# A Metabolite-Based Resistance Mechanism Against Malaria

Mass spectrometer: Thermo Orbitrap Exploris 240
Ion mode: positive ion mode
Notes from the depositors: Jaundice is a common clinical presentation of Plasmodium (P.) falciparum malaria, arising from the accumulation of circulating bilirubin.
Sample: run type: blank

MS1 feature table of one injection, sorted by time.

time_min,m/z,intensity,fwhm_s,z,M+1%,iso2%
14.29,469.392,1.1e4,10,-,-,-
14.29,230.175,1.0e4,19,-,-,-
14.31,841.165,2.5e4,11,-,-,-
14.31,341.904,1.3e4,6,-,-,-
14.31,323.885,1.2e4,94,-,-,-
14.31,350.845,1.0e4,16,-,-,-
14.32,177.113,1.0e4,13,-,-,-
14.32,186.112,1.0e4,32,-,-,-
14.32,757.250,9.8e3,7,-,-,-
14.34,222.112,1.3e4,28,-,-,-
14.34,365.345,1.0e4,19,-,-,-
14.34,354.248,9.7e3,5,-,-,-
14.34,346.222,9.6e3,11,-,-,-
14.35,527.434,9.9e3,15,-,-,-
14.37,314.180,1.0e4,12,-,-,-
14.38,841.054,2.2e4,11,-,-,-
14.40,292.887,1.7e4,92,-,-,-
14.40,226.180,1.4e4,115,-,-,-
14.40,79.989,1.2e4,79,-,-,-
14.42,890.822,4.5e4,9,-,-,-
14.43,857.267,1.7e4,24,-,-,-
14.43,237.954,1.1e4,7,-,-,-
14.43,282.904,1.1e4,13,-,-,-
14.45,890.587,1.5e4,6,-,-,-
14.45,425.366,1.3e4,12,-,-,-
14.45,101.071,1.0e4,31,-,-,-
14.45,127.123,1.0e4,7,-,-,-
14.46,377.228,1.0e4,15,-,-,-
14.48,797.263,3.3e4,8,-,-,-
14.48,799.369,1.8e4,17,-,-,-
14.48,841.611,1.7e4,11,-,-,-
14.48,332.879,1.1e4,21,-,-,-
14.48,112.050,9.9e3,28,-,-,-
14.49,857.368,2.1e4,9,-,-,-
14.49,685.202,1.4e4,12,-,-,-
14.49,257.222,1.1e4,16,-,-,-
14.49,448.363,1.1e4,5,-,-,-
14.49,199.999,1.1e4,44,-,-,-
14.49,163.123,1.0e4,17,-,-,-
14.49,100.967,1.0e4,34,-,-,-
